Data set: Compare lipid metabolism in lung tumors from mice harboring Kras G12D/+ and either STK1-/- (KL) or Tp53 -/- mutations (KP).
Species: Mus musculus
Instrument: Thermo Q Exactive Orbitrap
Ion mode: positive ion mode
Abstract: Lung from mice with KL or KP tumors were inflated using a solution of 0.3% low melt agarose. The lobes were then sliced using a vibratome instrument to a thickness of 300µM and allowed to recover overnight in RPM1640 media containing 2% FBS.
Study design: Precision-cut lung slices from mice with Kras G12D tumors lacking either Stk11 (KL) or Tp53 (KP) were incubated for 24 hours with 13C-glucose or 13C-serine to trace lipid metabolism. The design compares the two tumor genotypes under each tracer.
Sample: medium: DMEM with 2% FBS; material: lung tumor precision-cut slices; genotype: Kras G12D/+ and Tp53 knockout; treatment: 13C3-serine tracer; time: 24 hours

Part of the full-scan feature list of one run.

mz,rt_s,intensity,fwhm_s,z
878.568,690,9.0e6,5,1
756.552,690,2.7e8,6,1
1459.120,692,1.6e7,4,1
1483.120,692,5.8e6,5,1
703.574,692,1.6e9,5,1
1406.141,692,3.5e7,3,1
854.568,693,2.0e7,5,1
725.555,693,1.5e7,5,1
714.505,693,1.2e7,6,1
579.534,693,7.1e6,5,1
661.527,693,6.0e6,5,1
1409.105,694,5.3e7,4,1
700.573,694,1.5e7,5,1
1462.083,694,1.5e7,8,1
682.561,694,6.7e6,5,1
1486.083,695,1.6e7,6,1
1536.099,695,5.9e6,7,1
1412.068,696,2.3e8,6,1
830.568,696,3.2e7,7,1
706.537,697,2.4e9,6,1
728.519,698,1.9e7,8,1
932.621,698,6.5e6,6,1
738.505,699,2.2e7,6,1
768.553,699,1.2e7,5,1
655.565,699,9.2e6,5,1
1512.098,699,8.5e6,5,1
664.490,699,6.9e6,5,1
806.568,699,6.4e7,5,1
744.552,699,3.5e7,5,1
788.521,699,1.0e7,5,1
605.550,700,3.0e7,6,1
1488.095,700,1.4e7,7,1
794.589,700,9.1e6,5,1
814.559,700,1.1e7,6,1
782.568,701,1.4e8,5,1
738.645,701,2.1e7,4,1
729.590,701,2.0e7,4,1
764.521,701,1.5e7,5,1
525.536,701,1.4e7,4,1
696.496,701,1.2e7,4,1
543.547,701,1.0e7,4,1
740.557,701,6.5e6,4,1
790.558,702,7.3e7,11,1
1438.083,702,4.9e7,5,1
740.521,702,1.0e7,5,1
518.492,702,5.8e6,5,1
793.568,702,1.2e7,12,1
1522.105,703,6.0e6,7,-
754.534,705,2.1e7,8,1
1523.108,705,7.3e6,7,1
1464.099,705,3.8e8,6,1
705.590,705,1.4e8,6,1
1437.135,705,1.0e7,5,1
732.553,706,3.5e9,8,1
1422.052,707,6.6e6,6,1
690.506,708,4.7e7,6,1
924.800,708,6.1e6,14,1
927.810,709,6.3e6,14,1
1538.115,709,7.7e7,4,1
717.590,709,1.1e7,4,1
900.800,709,8.1e6,6,-
1612.130,710,2.1e7,3,1
806.568,710,9.7e8,5,1
828.550,710,7.5e6,4,1
1514.115,711,3.3e7,4,1
1452.099,711,7.3e6,4,1
1526.116,711,5.9e6,3,1
720.553,711,1.5e8,5,1
1588.130,711,3.4e7,4,1
1490.115,711,2.8e7,8,1
764.521,712,1.3e8,5,1
1546.082,712,8.0e6,5,1
804.550,712,6.1e6,7,1
782.568,712,1.1e9,7,1
1564.130,712,6.5e7,5,1
785.577,712,3.0e7,6,1
1502.115,712,1.1e7,4,1
1478.116,713,1.4e7,5,1
1540.130,713,1.2e8,5,1
1516.130,714,1.4e8,5,1
690.542,714,5.8e7,7,1
758.569,714,2.0e9,7,1
1522.083,714,1.6e7,6,1
1448.105,714,7.9e6,5,1
722.511,715,2.5e7,7,1
1498.084,715,3.1e7,4,1
1474.082,716,1.7e7,5,1
1450.118,716,8.2e6,6,-
740.522,716,2.3e8,7,1
716.522,716,1.9e8,6,1
832.584,716,2.8e7,6,1
1456.037,716,7.6e6,5,1
743.531,716,7.3e6,5,-
692.558,718,7.8e7,6,1
1451.123,718,7.0e6,5,-
790.537,719,3.5e7,5,1
1567.150,719,1.6e7,5,1
1504.131,719,6.1e6,4,1
808.584,720,2.5e8,5,1
751.600,720,3.4e7,5,1
1592.159,720,7.1e6,5,1
746.569,721,1.3e8,6,1
709.554,721,7.8e6,5,1
784.584,722,3.7e8,7,1
766.537,722,1.1e8,5,1
900.801,722,8.2e6,9,1
924.801,722,7.0e6,8,1
512.197,722,5.6e6,5,1
742.538,723,7.6e7,5,1
870.754,723,3.1e7,7,1
903.811,723,5.7e6,8,1
716.558,723,1.7e8,5,1
731.606,724,9.7e7,4,1
674.511,724,3.3e7,4,1
834.600,724,1.2e7,6,1
820.584,724,7.8e6,4,1
790.574,725,1.3e8,3,1
718.574,725,1.2e8,4,1
1450.122,725,1.2e7,4,1
520.508,725,3.9e7,5,1
1492.131,725,1.4e7,5,1
1518.146,726,2.7e7,4,1
538.519,726,2.5e7,5,1
1524.136,726,1.5e7,4,1
1466.115,726,6.3e6,7,1
1452.135,726,1.8e7,4,1
756.550,726,1.6e7,9,1
734.569,728,3.5e9,8,1
1468.131,728,4.8e8,6,1
1482.089,728,3.5e7,5,1
748.526,728,1.4e8,7,1
1500.136,730,3.1e7,5,1
766.573,731,1.4e8,6,1
772.584,731,1.5e7,7,1
692.522,731,1.3e7,6,1
796.584,731,8.0e6,12,1
1458.090,731,5.6e7,5,1
792.589,731,4.7e7,9,1
1476.136,731,1.1e7,4,1
1526.149,731,8.5e6,12,1
704.558,731,7.9e6,5,1
727.537,731,7.8e6,3,-
1502.148,732,1.8e7,8,-
1472.048,732,8.7e6,4,1
724.528,732,5.1e8,5,1
742.573,732,7.0e7,5,1
1448.048,732,2.3e7,4,1
700.527,733,7.4e7,6,1
1503.155,733,1.5e7,5,-
706.574,733,8.8e6,5,1
1424.047,733,5.7e6,3,1
768.589,734,1.8e8,5,1
1494.147,734,7.4e7,6,1
757.622,734,8.5e6,7,1
1484.104,734,2.8e7,7,1
1528.167,734,1.6e7,5,1
1461.104,734,1.1e7,9,-
774.542,735,2.0e7,6,1
760.585,735,1.7e9,7,1
744.590,735,8.1e7,7,1
726.543,736,1.7e8,6,1
1520.162,736,1.0e8,5,1
1486.117,736,2.2e7,6,1
1504.164,736,1.2e7,6,1
818.605,736,9.4e6,6,1
718.538,737,1.1e8,6,1
702.543,737,2.6e7,6,1
1510.119,737,7.7e6,7,1
1478.115,737,7.0e6,5,1
750.543,738,9.2e7,7,1
1570.177,738,9.1e6,9,1
733.622,739,2.2e7,6,1
783.637,739,1.1e7,6,1
542.541,739,7.5e6,5,1
540.535,740,1.7e7,5,1
790.558,740,6.8e6,15,1
794.605,741,7.3e7,5,1
944.769,741,7.6e7,10,1
870.754,741,4.9e7,14,1
803.631,742,3.6e7,5,1
752.559,742,3.4e7,5,1
795.627,742,2.9e7,8,1
714.618,742,2.6e7,10,1
770.606,742,1.6e7,12,-
1594.178,742,7.0e6,4,1
861.668,742,6.1e6,5,1
834.600,742,2.8e8,5,1
812.654,742,6.9e7,8,1
745.621,742,7.5e6,5,1
792.553,743,1.8e8,5,1
1620.194,744,1.3e7,4,1
1544.162,744,6.0e6,5,1
810.600,745,5.6e8,6,1
748.584,745,5.4e7,11,1
1578.145,745,8.8e6,5,1
768.553,746,3.4e8,7,1
1596.193,746,2.1e7,5,1
1528.169,746,1.8e7,5,1
1536.098,746,9.6e6,5,1
721.581,746,7.1e6,3,-
1452.136,747,8.1e6,6,1
786.600,747,7.2e8,8,1
1554.144,747,1.3e7,5,1
1486.120,747,9.8e6,5,1
771.609,747,8.5e6,13,-
1512.097,747,6.7e6,5,1
718.574,748,7.8e8,7,1
744.553,748,1.6e8,7,1
809.653,748,5.1e7,9,1
1504.168,748,3.5e7,5,1
1436.142,748,2.4e7,5,1
1572.193,748,1.4e7,6,1
738.543,748,1.0e7,7,1
676.527,750,2.4e7,6,1
1438.154,750,1.8e7,6,1
1507.183,750,1.0e7,6,1
728.559,750,6.7e6,7,1
720.589,752,5.4e8,6,1
836.616,752,5.8e7,6,1
794.569,752,3.9e7,5,1
550.628,752,1.8e7,8,1
740.557,752,8.2e6,9,1
742.573,752,7.3e6,6,1
779.632,753,6.0e7,6,1
737.585,753,1.4e7,6,1
774.600,754,3.3e7,7,1
684.202,754,6.0e6,5,1
744.590,755,1.1e8,7,-
702.543,755,2.6e8,6,1
829.647,755,2.2e7,6,1
1404.079,755,7.0e6,4,1
903.811,756,1.0e7,24,1
745.593,756,5.0e7,7,-
900.801,756,1.5e7,20,-
754.564,756,1.2e7,4,1
827.780,757,7.0e6,20,-
706.539,758,1.3e7,6,1
901.804,758,8.9e6,21,-
746.605,758,1.7e8,6,1
608.524,758,7.5e6,6,1
756.634,758,6.6e6,6,1
846.754,759,1.3e8,18,1
704.559,759,4.8e7,6,1
663.453,759,1.8e8,5,1
770.569,759,3.8e7,6,1
818.605,759,1.9e7,6,1
680.480,759,1.7e7,5,1
812.616,760,1.1e8,6,1
776.558,760,1.1e8,6,1
759.637,760,8.9e7,6,1
796.621,760,5.2e7,6,1
682.540,761,2.0e7,6,1
548.540,761,1.3e7,4,1
566.550,762,9.9e6,6,1
720.554,763,8.9e6,7,1
1514.152,764,6.0e6,5,1
762.600,765,5.8e8,6,1
752.559,765,2.2e8,6,1
794.605,765,5.1e7,6,1
794.709,765,2.2e7,6,1
820.621,765,1.8e7,6,1
784.583,765,1.0e7,7,1
1524.194,765,9.8e6,5,1
800.616,765,9.6e6,7,1
778.574,765,3.3e7,10,1
808.738,765,6.8e6,16,-
558.509,766,2.7e7,5,1
732.590,766,8.1e6,7,1
523.472,767,4.5e7,5,1
728.559,767,4.0e7,8,1
770.605,767,1.9e7,8,1
658.540,767,1.5e7,5,1
599.610,767,7.9e6,5,1
822.637,767,9.2e6,13,1
581.599,767,7.0e6,5,1
754.574,769,7.9e7,6,1
634.540,769,1.5e7,6,1
798.627,769,6.3e6,6,1
785.653,770,8.4e7,7,1
730.575,770,9.3e6,7,1
788.616,770,4.9e8,7,1
746.569,770,1.9e8,6,1
772.621,770,2.5e7,10,1
808.666,771,1.1e7,6,1
1576.225,772,8.8e6,5,1
796.585,772,4.3e7,7,1
1599.277,772,5.7e6,5,1
838.631,773,5.1e7,11,1
811.668,773,7.0e8,7,1
833.650,775,1.2e7,8,1
761.653,776,1.3e7,6,1
568.566,776,6.6e6,5,-
757.707,777,7.1e6,13,-
584.525,777,4.1e7,7,1
549.487,777,4.0e7,7,1
882.754,778,5.7e6,19,-
831.694,778,1.2e7,6,1
772.585,779,9.9e6,8,1
658.540,780,6.2e7,6,1
773.653,780,1.3e7,6,1
641.514,780,5.7e6,5,1
814.631,781,7.7e7,8,1
787.669,781,1.1e7,7,1
950.816,781,6.6e6,28,1
790.692,781,6.3e6,20,1
732.554,782,2.4e7,2,1
706.538,782,1.3e7,2,1
782.569,782,1.1e7,2,-
759.573,782,8.8e6,2,-
703.574,782,5.8e6,2,1
837.684,783,1.1e7,8,1
758.221,783,7.8e6,5,1
776.616,783,5.8e6,8,1
634.540,784,6.9e7,6,1
704.559,784,6.4e6,6,1
617.513,784,1.3e7,5,1
599.503,784,7.8e6,6,-
970.785,786,4.4e7,18,1
864.647,786,8.5e6,10,1
626.586,787,1.9e7,5,1
793.701,787,8.2e6,19,-
920.770,787,2.6e8,17,1
610.540,787,1.4e8,5,1
870.754,787,4.0e7,17,1
746.605,787,3.1e7,6,1
644.597,787,2.6e7,5,1
684.556,787,1.5e7,5,1
615.495,787,1.0e7,5,1
732.553,788,1.7e7,3,1
925.725,788,1.3e7,13,1
575.503,788,5.5e7,5,1
799.668,789,3.1e7,13,1
840.647,789,1.3e7,10,1
694.649,789,1.0e7,20,-
730.574,791,4.9e7,7,1
748.621,791,2.1e7,7,1
565.566,791,1.6e7,6,1
802.632,791,5.8e6,9,1
780.590,792,2.8e7,7,1
660.556,792,2.4e7,6,1
772.621,793,7.8e6,8,1
603.572,794,1.4e7,5,1
824.652,794,1.3e7,9,1
784.666,795,3.6e7,5,1
568.534,795,1.1e7,5,1
766.655,795,8.6e6,5,1
636.556,796,4.0e7,6,1
690.618,796,1.9e7,13,1
601.519,797,1.2e7,5,1
804.590,797,1.1e7,5,1
732.590,797,9.7e6,6,1
890.663,797,7.6e6,6,1
774.637,797,1.1e7,7,1
782.606,797,5.9e6,7,1
809.651,798,9.2e6,5,1
787.669,799,3.6e8,6,1
810.682,799,3.3e7,5,1
792.670,799,7.7e6,6,1
771.637,800,6.1e6,6,1
576.571,801,6.2e6,6,1
594.581,801,6.3e6,6,1
1626.361,802,1.2e7,6,1
822.739,802,2.4e7,7,1
813.684,803,1.0e9,8,1
835.665,803,2.7e7,13,1
791.635,803,6.5e6,7,1
627.641,805,1.5e7,5,1
609.630,805,1.4e7,5,1
790.632,805,1.2e7,8,-
866.663,806,8.7e6,14,-
586.540,808,1.7e8,6,1
569.514,808,1.4e7,6,1
926.816,808,7.7e6,30,-
551.503,809,2.0e8,6,1
591.495,809,1.4e7,5,1
836.697,810,5.7e6,5,1
896.770,811,2.6e8,16,1
816.647,811,1.9e7,9,1
901.725,811,1.0e7,15,1
824.652,811,6.4e6,8,1
725.396,811,6.3e6,5,1
882.791,811,5.7e6,18,-
620.597,813,1.7e7,6,1
602.587,813,1.4e7,6,1
830.708,813,7.6e6,6,1
899.779,814,1.2e7,16,-
839.700,814,7.9e7,7,1
812.697,814,6.6e6,6,-
642.545,816,3.0e7,6,1
858.753,816,1.0e7,24,1
798.682,816,7.9e6,6,1
625.519,816,7.8e6,5,1
612.556,817,6.0e7,6,1
627.534,817,1.7e7,6,1
646.613,818,1.4e8,7,1
628.602,818,1.0e8,7,1
577.519,818,4.2e7,6,1
789.684,818,3.9e7,7,1
668.595,818,1.1e7,6,1
842.663,821,1.3e7,13,1
